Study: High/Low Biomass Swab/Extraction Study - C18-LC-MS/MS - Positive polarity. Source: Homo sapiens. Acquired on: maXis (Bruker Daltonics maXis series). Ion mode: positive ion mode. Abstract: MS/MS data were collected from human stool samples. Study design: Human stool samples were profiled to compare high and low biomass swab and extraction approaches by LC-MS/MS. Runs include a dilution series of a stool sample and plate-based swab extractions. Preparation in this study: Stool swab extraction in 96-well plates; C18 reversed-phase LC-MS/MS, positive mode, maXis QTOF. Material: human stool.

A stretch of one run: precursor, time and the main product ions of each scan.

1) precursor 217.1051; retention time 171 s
* (105.033, 301)
* (111.044, 342)
* (159.084, 278)
* (179.005, 256)
* (183.108, 233)
* (194.057, 271)
* (195.048, 297)
* (197.047, 365)
* (215.063, 248)
* (217.106, 1000)

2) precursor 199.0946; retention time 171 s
* (91.057, 481)
* (120.097, 526)
* (145.070, 428)
* (172.096, 542)
* (176.025, 451)
* (176.993, 564)
* (181.060, 436)
* (183.050, 459)
* (192.095, 459)
* (199.095, 1000)

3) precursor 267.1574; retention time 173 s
* (129.151, 85)
* (139.124, 86)
* (151.028, 80)
* (185.116, 80)
* (186.116, 85)
* (206.074, 81)
* (230.112, 93)
* (249.115, 123)
* (250.114, 80)
* (267.157, 1000)

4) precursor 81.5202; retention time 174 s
* (79.018, 1000)

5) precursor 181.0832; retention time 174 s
* (97.968, 471)
* (125.062, 416)
* (126.067, 253)
* (137.971, 280)
* (149.064, 265)
* (153.058, 257)
* (159.048, 249)
* (160.077, 296)
* (161.058, 272)
* (181.083, 1000)

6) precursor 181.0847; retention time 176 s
* (137.082, 263)
* (139.982, 419)
* (141.962, 546)
* (148.050, 250)
* (149.063, 398)
* (151.077, 242)
* (159.046, 288)
* (159.974, 246)
* (166.073, 254)
* (181.086, 1000)

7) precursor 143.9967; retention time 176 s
* (84.959, 623)
* (85.065, 651)
* (95.028, 472)
* (102.967, 594)
* (117.113, 764)
* (122.017, 1000)
* (127.049, 509)
* (141.068, 509)
* (142.000, 745)
* (143.999, 566)

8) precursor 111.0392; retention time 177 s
* (79.017, 319)
* (87.003, 417)
* (88.021, 1000)
* (97.027, 806)
* (99.007, 396)
* (106.034, 326)

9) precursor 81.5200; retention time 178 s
* (79.016, 1000)

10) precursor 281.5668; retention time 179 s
* (155.102, 375)
* (181.052, 1000)
* (183.123, 375)
* (193.204, 423)
* (198.034, 423)
* (203.056, 470)
* (219.016, 512)
* (250.046, 369)
* (263.234, 452)
* (270.054, 696)

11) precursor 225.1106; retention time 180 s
* (99.045, 292)
* (123.089, 199)
* (127.111, 348)
* (133.097, 301)
* (145.015, 224)
* (163.149, 202)
* (169.128, 199)
* (173.133, 205)
* (214.050, 202)
* (225.109, 1000)

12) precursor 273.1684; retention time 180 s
* (145.018, 241)
* (173.112, 245)
* (181.047, 331)
* (182.091, 272)
* (243.121, 315)
* (255.164, 440)
* (257.095, 241)
* (257.141, 261)
* (271.065, 280)
* (273.169, 1000)

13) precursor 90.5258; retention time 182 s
* (79.018, 1000)
* (80.302, 102)
* (80.383, 141)
* (80.467, 220)
* (82.091, 28)
* (85.518, 305)
* (88.022, 689)

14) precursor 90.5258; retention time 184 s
* (79.018, 563)
* (85.522, 529)
* (88.024, 1000)
* (90.522, 353)

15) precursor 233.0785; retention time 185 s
* (85.105, 247)
* (129.056, 180)
* (144.131, 177)
* (146.066, 180)
* (149.053, 177)
* (169.061, 190)
* (172.097, 378)
* (218.070, 190)
* (227.058, 196)
* (233.080, 1000)

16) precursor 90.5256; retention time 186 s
* (79.015, 667)
* (88.024, 1000)
* (90.529, 171)

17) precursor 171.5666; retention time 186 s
* (87.044, 201)
* (95.048, 186)
* (131.001, 345)
* (136.037, 254)
* (149.012, 226)
* (151.053, 206)
* (155.066, 277)
* (156.059, 195)
* (160.054, 585)
* (169.059, 1000)

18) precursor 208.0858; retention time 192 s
* (97.102, 346)
* (125.095, 431)
* (137.096, 233)
* (149.060, 259)
* (171.102, 428)
* (177.054, 420)
* (189.114, 249)
* (190.092, 241)
* (196.092, 267)
* (208.087, 1000)

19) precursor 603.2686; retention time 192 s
* (209.048, 102)
* (227.060, 467)
* (228.064, 71)
* (245.069, 269)
* (263.081, 220)
* (307.153, 92)
* (365.141, 139)
* (415.165, 1000)
* (416.167, 182)
* (417.170, 71)

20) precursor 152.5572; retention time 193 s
* (97.027, 1000)
* (111.017, 797)
* (111.055, 759)
* (111.078, 645)
* (113.044, 873)
* (124.079, 607)
* (125.060, 772)
* (125.096, 696)
* (135.097, 696)
* (139.982, 633)

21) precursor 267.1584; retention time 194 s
* (97.027, 148)
* (113.061, 150)
* (149.097, 193)
* (153.087, 148)
* (186.115, 146)
* (205.102, 160)
* (209.119, 389)
* (249.149, 217)
* (254.092, 150)
* (267.155, 1000)

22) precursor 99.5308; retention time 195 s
* (88.022, 278)
* (97.031, 1000)
* (97.993, 491)

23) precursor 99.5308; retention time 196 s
* (82.014, 1000)
* (87.001, 946)
* (97.029, 811)

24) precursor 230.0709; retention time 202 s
* (105.034, 624)
* (106.038, 148)
* (145.018, 164)
* (150.061, 190)
* (160.992, 414)
* (179.000, 226)
* (197.014, 421)
* (211.078, 157)
* (225.066, 174)
* (230.071, 1000)

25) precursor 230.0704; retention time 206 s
* (100.992, 152)
* (105.034, 170)
* (106.036, 113)
* (145.016, 114)
* (150.061, 129)
* (160.993, 168)
* (179.002, 120)
* (195.136, 124)
* (211.079, 123)
* (230.071, 1000)

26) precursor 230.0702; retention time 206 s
* (105.001, 327)
* (105.032, 595)
* (135.085, 315)
* (149.054, 428)
* (151.072, 280)
* (160.993, 568)
* (179.000, 432)
* (207.055, 335)
* (211.074, 428)
* (230.070, 1000)

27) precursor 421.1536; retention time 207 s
* (205.086, 224)
* (211.061, 232)
* (212.072, 137)
* (229.074, 458)
* (233.078, 152)
* (247.087, 331)
* (248.093, 177)
* (317.138, 143)
* (419.196, 169)
* (421.153, 1000)

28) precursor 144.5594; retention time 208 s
* (84.960, 765)
* (98.107, 369)
* (121.967, 309)
* (122.021, 1000)
* (125.962, 269)
* (125.991, 309)
* (126.102, 389)
* (131.959, 335)
* (134.013, 322)
* (142.060, 335)

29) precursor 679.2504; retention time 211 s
* (325.011, 110)
* (337.104, 1000)
* (337.205, 155)
* (338.113, 166)
* (365.136, 999)
* (365.174, 126)
* (366.144, 284)
* (367.201, 114)
* (367.212, 164)
* (628.315, 111)

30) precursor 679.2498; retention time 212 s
* (337.105, 872)
* (338.106, 100)
* (365.134, 1000)
* (366.141, 204)
* (367.140, 161)
* (397.052, 80)
* (483.167, 134)
* (495.286, 82)
* (544.889, 92)
* (626.532, 92)

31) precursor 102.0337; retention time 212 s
* (79.019, 1000)
* (79.056, 31)
* (80.967, 99)
* (84.960, 97)
* (88.023, 902)
* (88.097, 31)
* (91.023, 158)
* (97.030, 204)
* (100.031, 204)

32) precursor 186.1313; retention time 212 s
* (75.038, 263)
* (97.995, 231)
* (99.063, 196)
* (130.042, 206)
* (141.049, 209)
* (163.112, 1000)
* (167.979, 215)
* (174.079, 209)
* (182.080, 196)
* (186.130, 294)

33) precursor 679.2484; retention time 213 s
* (81.035, 63)
* (337.105, 707)
* (338.105, 230)
* (351.103, 71)
* (365.136, 1000)
* (365.188, 77)
* (366.141, 262)
* (367.144, 87)
* (367.205, 98)
* (677.375, 83)

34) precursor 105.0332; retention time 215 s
* (77.039, 535)
* (98.513, 752)
* (105.036, 1000)

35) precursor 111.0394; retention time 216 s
* (79.017, 442)
* (82.019, 458)
* (87.003, 433)
* (88.023, 1000)
* (91.062, 475)
* (97.031, 508)
* (97.990, 492)
* (99.014, 683)
* (104.936, 475)
* (106.923, 283)

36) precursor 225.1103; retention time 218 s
* (128.039, 473)
* (143.957, 452)
* (153.088, 637)
* (167.103, 794)
* (175.046, 445)
* (201.083, 479)
* (207.138, 473)
* (207.144, 459)
* (207.152, 568)
* (225.111, 1000)

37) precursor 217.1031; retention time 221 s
* (105.032, 341)
* (119.047, 226)
* (156.106, 276)
* (171.028, 360)
* (173.073, 249)
* (174.991, 441)
* (185.089, 272)
* (198.085, 280)
* (205.085, 245)
* (217.105, 1000)

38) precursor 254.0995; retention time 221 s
* (105.032, 356)
* (163.076, 471)
* (172.098, 471)
* (173.100, 403)
* (183.020, 356)
* (189.095, 366)
* (195.103, 660)
* (234.111, 340)
* (237.068, 513)
* (254.101, 1000)

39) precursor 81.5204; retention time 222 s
* (75.011, 448)
* (78.561, 266)
* (79.019, 1000)

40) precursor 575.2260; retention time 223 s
* (198.085, 201)
* (226.113, 201)
* (234.041, 207)
* (261.109, 664)
* (337.107, 892)
* (337.162, 219)
* (365.135, 1000)
* (366.138, 231)
* (366.205, 297)
* (535.307, 216)

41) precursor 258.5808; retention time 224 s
* (99.042, 528)
* (105.070, 481)
* (189.114, 565)
* (195.016, 602)
* (207.106, 546)
* (208.054, 694)
* (212.135, 565)
* (214.178, 537)
* (246.053, 509)
* (247.073, 1000)

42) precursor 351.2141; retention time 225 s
* (93.067, 156)
* (218.107, 197)
* (229.121, 158)
* (299.193, 158)
* (301.095, 171)
* (307.120, 182)
* (307.214, 166)
* (333.207, 197)
* (349.203, 260)
* (351.215, 1000)

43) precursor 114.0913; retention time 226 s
* (93.021, 103)
* (114.091, 1000)

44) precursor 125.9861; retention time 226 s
* (83.052, 422)
* (84.959, 1000)
* (97.100, 367)
* (108.089, 467)
* (108.961, 344)
* (111.034, 633)

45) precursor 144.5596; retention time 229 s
* (79.022, 691)
* (84.956, 728)
* (94.071, 543)
* (97.991, 531)
* (104.008, 728)
* (117.068, 617)
* (122.018, 666)
* (125.983, 728)
* (133.048, 913)
* (142.062, 1000)

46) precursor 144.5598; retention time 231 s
* (75.028, 387)
* (82.980, 387)
* (84.959, 667)
* (100.990, 313)
* (104.013, 287)
* (121.969, 340)
* (122.023, 1000)
* (125.987, 693)
* (133.032, 340)
* (142.057, 440)

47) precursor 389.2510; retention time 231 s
* (121.101, 384)
* (171.101, 243)
* (278.097, 366)
* (304.069, 373)
* (337.105, 308)
* (369.131, 277)
* (373.194, 353)
* (386.925, 264)
* (387.149, 267)
* (389.251, 1000)

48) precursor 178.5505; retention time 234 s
* (95.044, 577)
* (105.043, 612)
* (110.070, 1000)
* (115.980, 553)
* (141.009, 824)
* (147.048, 565)
* (158.034, 765)
* (159.066, 729)
* (161.134, 600)
* (176.046, 624)

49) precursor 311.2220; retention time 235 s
* (105.035, 1000)
* (127.127, 754)
* (173.133, 889)
* (185.084, 651)
* (193.179, 802)
* (211.169, 762)
* (275.199, 929)
* (293.213, 913)
* (295.194, 770)
* (311.226, 952)

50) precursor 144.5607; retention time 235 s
* (84.958, 1000)
* (86.060, 359)
* (93.067, 374)
* (99.079, 405)
* (104.010, 336)
* (105.033, 427)
* (116.044, 481)
* (123.019, 344)
* (125.987, 382)
* (127.154, 389)

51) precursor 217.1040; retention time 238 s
* (105.032, 383)
* (135.116, 654)
* (141.049, 258)
* (152.076, 275)
* (159.051, 317)
* (170.062, 267)
* (195.053, 550)
* (200.075, 454)
* (204.946, 279)
* (217.105, 1000)

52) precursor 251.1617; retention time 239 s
* (110.041, 275)
* (130.095, 240)
* (141.127, 225)
* (175.061, 214)
* (193.061, 221)
* (198.939, 260)
* (205.122, 233)
* (209.072, 252)
* (228.135, 260)
* (251.160, 1000)

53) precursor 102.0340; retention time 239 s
* (79.017, 873)
* (80.036, 119)
* (81.041, 170)
* (84.959, 162)
* (88.023, 1000)
* (89.012, 65)
* (92.122, 41)
* (97.029, 241)

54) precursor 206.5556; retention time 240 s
* (84.958, 343)
* (95.085, 380)
* (105.033, 1000)
* (150.109, 428)
* (167.014, 349)
* (175.027, 331)
* (177.090, 355)
* (181.003, 337)
* (194.101, 349)
* (195.048, 783)

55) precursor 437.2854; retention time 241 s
* (173.065, 246)
* (196.103, 207)
* (207.064, 219)
* (254.010, 213)
* (282.078, 213)
* (284.143, 210)
* (370.658, 207)
* (435.237, 298)
* (435.267, 693)
* (437.286, 1000)

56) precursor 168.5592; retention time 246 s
* (96.085, 181)
* (98.052, 126)
* (105.033, 1000)
* (106.036, 220)
* (112.991, 122)
* (115.006, 459)
* (133.017, 203)
* (151.116, 130)
* (157.050, 518)
* (166.056, 553)

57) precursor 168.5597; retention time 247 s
* (105.033, 1000)
* (106.038, 115)
* (107.003, 134)
* (112.989, 269)
* (115.007, 242)
* (133.015, 172)
* (135.088, 135)
* (150.009, 118)
* (157.053, 298)
* (166.056, 714)

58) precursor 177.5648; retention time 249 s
* (97.062, 547)
* (100.077, 505)
* (105.035, 1000)
* (112.989, 474)
* (116.999, 495)
* (131.001, 474)
* (134.066, 631)
* (147.043, 631)
* (150.018, 568)
* (157.049, 663)

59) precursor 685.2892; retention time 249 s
* (160.991, 508)
* (163.073, 319)
* (179.003, 286)
* (357.148, 355)
* (447.169, 1000)
* (448.171, 349)
* (449.186, 306)
* (465.176, 960)
* (466.178, 422)
* (567.143, 289)

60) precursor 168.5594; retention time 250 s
* (79.892, 145)
* (89.059, 134)
* (105.033, 1000)
* (113.096, 134)
* (115.005, 298)
* (130.978, 209)
* (148.045, 136)
* (157.053, 330)
* (161.992, 155)
* (166.053, 235)
